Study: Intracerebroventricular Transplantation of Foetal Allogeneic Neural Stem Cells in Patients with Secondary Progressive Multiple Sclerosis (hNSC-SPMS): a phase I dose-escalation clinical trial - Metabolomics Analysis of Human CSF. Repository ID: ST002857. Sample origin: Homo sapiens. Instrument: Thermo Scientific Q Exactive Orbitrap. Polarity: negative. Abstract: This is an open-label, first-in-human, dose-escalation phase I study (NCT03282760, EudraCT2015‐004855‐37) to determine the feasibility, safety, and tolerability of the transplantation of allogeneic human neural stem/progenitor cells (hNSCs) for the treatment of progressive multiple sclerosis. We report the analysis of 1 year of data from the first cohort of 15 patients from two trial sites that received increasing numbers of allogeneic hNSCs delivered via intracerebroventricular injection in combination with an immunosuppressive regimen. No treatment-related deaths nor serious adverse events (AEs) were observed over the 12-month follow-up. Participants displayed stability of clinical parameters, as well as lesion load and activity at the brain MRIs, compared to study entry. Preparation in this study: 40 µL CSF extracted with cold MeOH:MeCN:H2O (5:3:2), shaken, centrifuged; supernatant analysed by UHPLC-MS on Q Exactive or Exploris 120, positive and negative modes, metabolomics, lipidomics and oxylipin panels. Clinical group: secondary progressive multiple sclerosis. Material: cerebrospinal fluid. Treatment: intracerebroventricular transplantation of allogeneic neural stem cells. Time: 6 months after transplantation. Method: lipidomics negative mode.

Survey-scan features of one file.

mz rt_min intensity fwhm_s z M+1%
217.1091 0.40 4.3e4 46 - -
227.1010 0.40 4.3e4 7 - -
255.1076 0.40 4.1e4 7 - -
206.0930 0.40 3.9e4 44 - -
151.0503 0.40 3.7e4 60 - -
226.0066 0.40 3.3e4 13 - -
262.9554 0.40 3.1e4 4 - -
168.0189 0.40 2.5e4 3 - -
447.0350 0.41 1.1e5 11 - -
173.1036 0.41 5.2e4 10 - -
463.0125 0.41 4.7e4 9 - -
529.0380 0.41 3.9e4 5 - -
248.9968 0.41 3.8e4 4 - -
436.9645 0.41 3.0e4 3 - -
249.0232 0.41 2.7e4 3 - -
374.0145 0.41 2.6e4 4 - -
248.1405 0.42 5.0e4 93 - -
236.1401 0.43 5.9e4 64 - -
381.0095 0.43 4.3e4 11 - -
220.1089 0.43 4.1e4 46 - -
153.0659 0.43 4.0e4 62 - -
145.0972 0.43 3.9e4 10 - -
203.0933 0.43 3.8e4 43 - -
301.0058 0.43 3.5e4 5 - -
148.0506 0.43 3.4e4 44 - -
552.9978 0.43 3.0e4 4 - -
262.0976 0.43 2.6e4 9 - -
223.1084 0.43 2.2e4 48 - -
405.0245 0.43 2.1e4 5 - -
545.0151 0.43 1.8e4 7 - -
340.9872 0.43 1.8e4 7 - -
176.0822 0.43 6.5e4 63 - -
247.1201 0.43 2.8e4 33 - -
300.0257 0.43 2.2e4 23 - -
227.0041 0.43 2.0e4 10 - -
285.0263 0.44 2.7e4 16 - -
367.0286 0.44 1.8e4 7 - -
134.0349 0.44 1.8e4 42 - -
151.0390 0.44 1.6e4 3 - -
175.0617 0.44 1.6e4 52 - -
251.1514 0.44 1.5e4 40 - -
226.1195 0.45 1.5e4 40 - -
178.9719 0.45 1.4e4 12 - -
270.0787 0.46 1.6e4 4 - -
219.1249 0.46 2.2e4 42 - -
201.0776 0.46 1.4e4 38 - -
207.1245 0.46 1.4e4 40 - -
176.9801 0.47 2.6e4 8 - -
433.0194 0.47 1.8e4 15 - -
147.0667 0.47 1.6e4 42 - -
286.9343 0.47 1.3e4 26 - -
282.9952 0.47 1.1e4 14 - -
178.9775 0.48 1.2e4 5 - -
207.0881 0.48 1.1e4 38 - -
264.1355 0.48 2.2e4 54 - -
595.1008 0.49 1.1e4 31 - -
319.1778 0.49 9.8e3 5 - -
299.0065 0.50 6.3e4 21 - -
284.0304 0.50 3.0e4 19 - -
321.1197 0.50 2.4e4 9 - -
171.0767 0.50 1.3e4 42 - -
185.1289 0.50 1.1e4 36 - -
228.1140 0.50 9.3e3 3 - -
217.0980 0.50 9.1e3 3 - -
171.0668 0.51 2.8e4 44 - -
308.9305 0.51 1.1e4 5 - -
203.0821 0.51 7.8e3 7 - -
326.9264 0.51 2.4e4 7 - -
266.1513 0.51 2.1e4 42 - -
180.1134 0.51 1.8e4 53 - -
325.9265 0.51 1.3e4 4 - -
235.1088 0.51 1.1e4 10 - -
225.0616 0.52 7.0e4 9 - -
182.9879 0.52 4.1e4 8 - -
152.9671 0.52 2.1e4 6 - -
323.9267 0.52 1.8e4 7 - -
320.9274 0.52 1.7e4 5 - -
245.1406 0.52 1.2e4 38 - -
304.9327 0.52 1.2e4 3 - -
262.1199 0.52 1.1e4 18 - -
322.9256 0.52 1.1e4 3 - -
233.1405 0.52 1.0e4 6 - -
328.9286 0.52 9.5e3 3 - -
294.1463 0.52 9.4e3 27 - -
279.1466 0.52 8.8e3 3 - -
291.1467 0.52 8.3e3 3 - -
303.1829 0.52 8.0e3 5 - -
150.9878 0.53 6.2e4 7 - -
209.0667 0.53 4.0e4 11 - -
324.9255 0.53 2.2e4 5 - -
310.9313 0.53 1.8e4 7 - -
249.1245 0.53 1.3e4 37 - -
307.9317 0.53 1.3e4 4 - -
186.0775 0.53 8.8e3 8 - -
243.0357 0.53 2.4e4 7 - -
247.0313 0.53 1.8e4 5 - -
351.0163 0.53 1.6e4 31 - -
167.1181 0.53 1.2e4 37 - -
272.1408 0.53 1.1e4 5 - -
223.3757 0.54 1.1e4 5 - -
135.0440 0.54 9.7e3 8 - -
290.1514 0.54 9.5e3 25 - -
183.1020 0.54 8.9e3 8 - -
242.0378 0.55 2.8e4 10 - -
187.1082 0.55 9.1e3 4 - -
202.0980 0.55 4.3e4 53 - -
174.0664 0.55 3.2e4 61 - -
186.0666 0.55 9.3e3 4 - -
163.0504 0.55 8.6e3 5 - -
181.0351 0.56 2.9e4 14 - -
147.0553 0.56 2.7e4 57 - -
270.1463 0.56 1.9e4 41 - -
178.0867 0.56 1.1e4 34 - -
258.1249 0.56 1.1e4 27 - -
184.1166 0.56 9.2e3 5 - -
138.0662 0.57 1.3e4 41 - -
226.0289 0.57 1.2e4 14 - -
200.1287 0.57 1.2e4 37 - -
257.1407 0.57 8.2e3 2 - -
138.0743 0.57 8.1e3 4 - -
200.1732 0.58 1.0e4 4 - -
214.1084 0.58 7.6e3 2 - -
281.1509 0.58 1.2e4 23 - -
137.0345 0.58 1.0e4 5 - -
206.9421 0.59 8.0e3 4 - -
244.1554 0.60 9.4e3 7 - -
263.1403 0.60 8.6e3 13 - -
291.1467 0.60 1.2e4 27 - -
189.1238 0.60 9.6e3 4 - -
319.1776 0.60 9.5e3 9 - -
199.0977 0.60 8.2e3 5 - -
284.9908 0.61 9.6e3 10 - -
276.1718 0.62 1.1e4 28 - -
509.1188 0.62 9.3e3 4 - -
226.1559 0.62 9.2e3 3 - -
159.8929 0.62 8.5e4 48 - -
227.0935 0.62 1.1e4 32 - -
160.0970 0.62 1.1e4 31 - -
134.0712 0.62 1.1e4 41 - -
191.1013 0.62 1.1e4 4 - -
225.1857 0.62 9.0e3 6 - -
299.1514 0.62 7.8e3 3 - -
524.1354 0.62 7.6e3 3 - -
255.1249 0.62 7.5e3 8 - -
746.1380 0.63 1.1e4 16 - -
374.0454 0.63 8.3e3 4 - -
254.8651 0.63 8.2e3 3 - -
164.0821 0.64 8.6e4 49 - -
200.0929 0.64 9.5e3 16 - -
207.0771 0.64 8.6e3 9 - -
194.0817 0.64 8.5e3 11 - -
288.1470 0.65 9.0e3 3 - -
279.1465 0.65 1.0e4 21 - -
133.0508 0.65 9.0e3 6 - -
164.8946 0.66 5.3e4 49 - -
298.1774 0.66 9.5e3 16 - -
271.1665 0.66 8.7e3 8 - -
308.1982 0.66 7.9e3 4 - -
146.0349 0.66 7.5e3 6 - -
204.9399 0.67 1.7e4 39 - -
272.1408 0.67 1.0e4 14 - -
231.1137 0.67 9.4e3 13 - -
166.9742 0.67 8.9e3 22 - -
156.8939 0.68 7.4e4 48 - -
184.1084 0.68 1.3e4 37 - -
201.9404 0.68 1.2e4 36 - -
232.1202 0.68 1.0e4 32 - -
203.9405 0.68 7.0e3 4 - -
307.0397 0.69 8.3e4 8 1 15
166.0977 0.69 3.6e4 53 - -
179.0706 0.69 9.7e3 15 - -
170.0716 0.69 9.0e3 26 - -
163.0868 0.69 7.4e4 48 - -
235.1088 0.69 1.1e4 25 - -
194.1294 0.69 9.3e3 4 - -
151.0696 0.69 8.4e3 9 - -
184.0095 0.69 8.0e3 6 - -
357.0145 0.69 7.1e3 4 - -
218.1295 0.70 1.8e4 50 - -
244.1203 0.70 1.4e4 39 - -
233.1405 0.70 9.9e3 24 - -
257.1407 0.70 9.1e3 23 - -
187.1081 0.70 8.4e3 9 - -
130.0862 0.70 7.2e3 3 - -
158.8922 0.71 5.0e4 46 - -
136.0505 0.71 1.7e4 41 - -
214.1891 0.71 8.5e3 10 - -
222.0883 0.72 9.4e3 8 - -
144.0557 0.73 2.0e4 42 - -
165.0854 0.73 1.0e4 20 - -
282.1462 0.73 1.0e4 31 - -
188.0099 0.73 9.2e3 8 - -
186.0775 0.73 8.0e3 2 - -
190.0616 0.73 7.9e3 6 - -
257.2397 0.74 1.3e4 37 - -
158.0352 0.74 9.2e3 4 - -
291.1829 0.74 8.6e3 5 - -
189.0663 0.74 8.3e3 17 - -
299.1514 0.74 8.3e3 5 - -
199.0977 0.74 7.7e3 12 - -
238.8916 0.74 8.2e3 5 - -
671.0995 0.75 7.1e3 3 - -
212.1036 0.76 2.8e4 56 - -
140.0818 0.76 1.5e4 45 - -
226.1085 0.76 1.1e4 12 - -
186.0666 0.76 9.9e3 19 - -
238.9896 0.76 8.3e3 4 - -
180.0771 0.77 2.2e4 43 - -
214.0982 0.77 1.8e4 43 - -
146.0813 0.77 1.1e4 44 - -
499.0903 0.77 1.1e4 15 - -
270.1360 0.77 1.1e4 26 - -
252.1718 0.77 9.2e3 3 - -
137.0345 0.77 9.1e3 29 - -
251.1151 0.77 8.5e3 12 - -
215.1398 0.77 8.4e3 6 - -
244.1092 0.77 8.3e3 29 - -
214.1085 0.77 8.2e3 9 - -
207.0771 0.77 7.5e3 5 - -
194.8827 0.77 7.4e3 5 - -
303.1465 0.77 6.8e3 4 - -
150.0663 0.78 9.9e4 47 - -
149.0710 0.78 7.7e4 45 - -
179.0818 0.78 4.6e4 63 - -
127.0865 0.78 3.6e4 46 - -
264.9520 0.78 2.8e4 57 - -
238.1560 0.78 1.8e4 41 - -
277.1671 0.78 1.6e4 26 - -
241.1192 0.78 1.5e4 40 - -
160.0871 0.78 1.2e4 36 - -
224.1037 0.78 1.2e4 36 - -
322.1775 0.78 1.1e4 38 - -
184.1166 0.78 1.1e4 25 - -
209.1040 0.78 1.0e4 16 - -
218.1044 0.78 9.5e3 12 - -
242.1044 0.78 8.8e3 10 - -
172.0872 0.78 8.7e3 18 - -
242.1510 0.78 8.3e3 2 - -
210.0879 0.78 8.1e3 5 - -
177.0856 0.78 8.0e3 8 - -
154.1057 0.78 7.8e3 21 - -
272.1514 0.78 7.0e3 5 - -
160.8918 0.79 8.6e4 47 - -
176.9803 0.79 9.3e3 20 - -
156.9899 0.79 8.1e3 3 - -
183.0666 0.79 7.9e3 12 - -
161.8932 0.80 5.1e4 47 - -
158.0714 0.80 1.4e4 40 - -
276.1356 0.80 1.2e4 31 - -
230.0934 0.80 8.4e3 6 - -
372.0661 0.81 7.2e3 4 - -
303.1829 0.81 9.3e3 8 - -
250.8671 0.82 1.2e4 25 - -
320.1982 0.82 1.1e4 7 - -
187.0618 0.82 1.0e4 20 - -
221.0929 0.82 8.8e3 17 - -
142.0499 0.82 8.1e3 5 - -
129.0909 0.83 7.6e3 4 - -
154.0976 0.84 2.7e4 46 - -
256.1203 0.84 1.1e4 32 - -
288.1468 0.84 1.0e4 11 - -
265.1309 0.84 9.9e3 5 - -
293.1622 0.84 9.5e3 12 - -
186.0775 0.84 9.2e3 9 - -
268.1205 0.84 8.1e3 3 - -
185.0823 0.85 1.6e4 39 - -
145.0510 0.85 1.6e4 36 - -
160.0507 0.85 1.4e4 45 - -
131.0353 0.85 1.4e4 46 - -
151.0696 0.85 1.1e4 19 - -
136.0393 0.85 7.8e3 5 - -
184.0095 0.85 9.9e3 17 - -
237.0439 0.85 7.7e3 5 - -
162.0188 0.85 7.5e3 5 - -
426.0224 0.86 1.2e4 32 - -
201.1240 0.86 8.3e3 8 - -
253.1196 0.86 8.3e3 15 - -
258.8680 0.86 7.6e3 5 - -
146.0237 0.86 7.2e3 3 - -
206.9421 0.86 6.5e3 3 - -
226.1560 0.87 9.3e3 17 - -
228.1141 0.87 9.1e3 32 - -
194.0817 0.87 8.1e3 3 - -
190.0616 0.87 8.0e3 11 - -
214.1084 0.88 8.6e3 11 - -
255.1250 0.88 8.3e3 11 - -
168.0018 0.88 8.0e3 8 - -
222.0882 0.88 7.8e3 3 - -
237.1437 0.88 7.8e3 12 - -
433.0188 0.88 7.4e3 6 - -
177.0770 0.88 3.7e4 18 - -
242.8729 0.88 1.3e4 25 - -
198.0772 0.88 1.1e4 27 - -
307.1779 0.88 8.6e3 6 - -
272.1515 0.88 7.5e3 4 - -
197.1177 0.88 7.0e3 3 - -
202.9028 0.89 2.4e4 55 - -
509.1191 0.89 9.4e3 3 - -
138.0743 0.89 9.2e3 26 - -
238.9896 0.89 9.1e3 2 - -
302.1623 0.89 8.1e3 7 - -
177.0855 0.89 8.0e3 3 - -
148.0870 0.89 8.0e3 5 - -
158.0352 0.89 7.3e3 6 - -
255.8663 0.89 6.5e3 4 - -
244.1554 0.90 8.6e3 14 - -
276.1465 0.90 7.0e3 4 - -
671.0996 0.90 9.3e3 8 - -
204.9034 0.91 3.3e4 48 - -
293.1762 0.91 9.4e3 5 - -
149.0598 0.91 8.8e3 14 - -
237.0439 0.91 8.8e3 12 - -
225.1355 0.91 7.7e3 3 - -
146.0237 0.92 8.3e3 6 - -
187.1333 0.92 7.5e3 5 - -
466.1114 0.92 7.2e3 4 - -
524.1360 0.92 6.8e3 6 - -
239.2015 0.92 6.1e3 4 - -
137.0709 0.94 1.0e5 46 - -
186.1128 0.94 2.4e4 58 - -
162.0188 0.94 1.0e4 6 - -
523.0810 0.94 7.5e3 4 - -
328.9846 0.95 8.8e3 5 - -
207.0771 0.95 8.1e3 6 - -
226.0287 0.95 7.3e3 8 - -
133.0508 0.96 8.6e3 10 - -
284.9909 0.96 7.3e3 2 - -
214.1891 0.97 8.0e3 4 - -
145.0860 0.97 6.6e3 3 - -
140.0706 0.98 6.7e4 45 - -
372.0661 0.98 8.4e3 5 - -
175.1332 0.98 7.1e3 5 - -
271.1666 0.99 1.0e4 7 - -
345.0348 0.99 8.2e3 8 - -
130.0862 0.99 7.2e3 10 - -
258.8680 0.99 6.2e3 3 - -
272.1409 0.99 1.0e4 14 - -
187.1082 0.99 8.2e3 18 - -
262.1199 0.99 7.2e3 9 - -
159.9747 0.99 7.1e3 5 - -
238.8701 1.00 2.3e4 37 - -
195.1385 1.00 9.7e3 5 - -
202.1444 1.00 6.6e3 4 - -
263.1404 1.01 1.1e4 20 - -
499.0902 1.01 9.1e3 5 - -
182.1009 1.01 7.8e3 9 - -
304.1669 1.01 7.8e3 4 - -
293.1623 1.02 8.7e3 7 - -
159.1017 1.02 8.4e3 8 - -
229.1443 1.02 8.4e3 4 - -
163.0504 1.02 8.2e3 12 - -
158.0352 1.02 7.3e3 3 - -
226.1441 1.03 2.2e4 32 - -
168.0018 1.03 9.5e3 8 - -
214.1084 1.03 8.6e3 5 - -
252.1718 1.04 7.5e3 6 - -
375.0247 1.05 1.2e4 8 - -
399.0400 1.05 1.1e4 3 - -
209.0667 1.05 7.7e3 7 - -
218.1044 1.05 6.9e3 3 - -
310.1776 1.05 1.1e4 33 - -
294.1463 1.05 1.1e4 5 - -
268.1669 1.05 8.0e3 5 - -
194.9812 1.05 7.9e3 5 - -
189.0664 1.05 7.6e3 5 - -
213.0777 1.05 6.5e3 3 - -
255.0547 1.06 9.4e3 8 - -
170.0716 1.06 7.8e3 2 - -
447.0824 1.07 8.8e3 16 - -
316.0579 1.07 1.1e4 2 - -
671.0996 1.07 8.7e3 6 - -
229.0616 1.07 8.2e3 3 - -
286.1665 1.08 1.3e4 33 - -
148.0758 1.09 3.8e4 54 - -
194.1180 1.09 1.1e4 30 - -
151.0866 1.09 5.1e4 81 - -
210.1243 1.09 3.8e4 68 - -
198.9049 1.09 2.0e4 44 - -
231.1345 1.09 1.7e4 41 - -
746.1383 1.09 1.6e4 11 - -
191.1183 1.09 1.5e4 47 - -
153.1023 1.10 8.9e4 47 - -
194.9050 1.10 6.2e4 39 - -
203.0289 1.10 5.3e4 29 - -
275.1145 1.10 3.2e4 28 - -
201.9038 1.10 2.3e4 49 - -
168.1134 1.10 2.0e4 50 - -
154.0499 1.10 1.9e4 58 - -
308.1619 1.10 1.7e4 9 - -
169.0610 1.10 1.6e4 45 - -
139.0502 1.10 1.3e4 58 - -
142.0499 1.10 1.3e4 12 - -
436.2059 1.10 1.2e4 15 - -
191.1283 1.10 1.2e4 34 - -
164.0899 1.10 1.2e4 2 - -
166.9742 1.10 9.6e3 6 - -
171.1382 1.11 4.7e4 45 - -
400.9448 1.11 3.6e4 4 - -
130.0399 1.11 3.3e4 59 - -
198.1238 1.11 2.6e4 1 - -
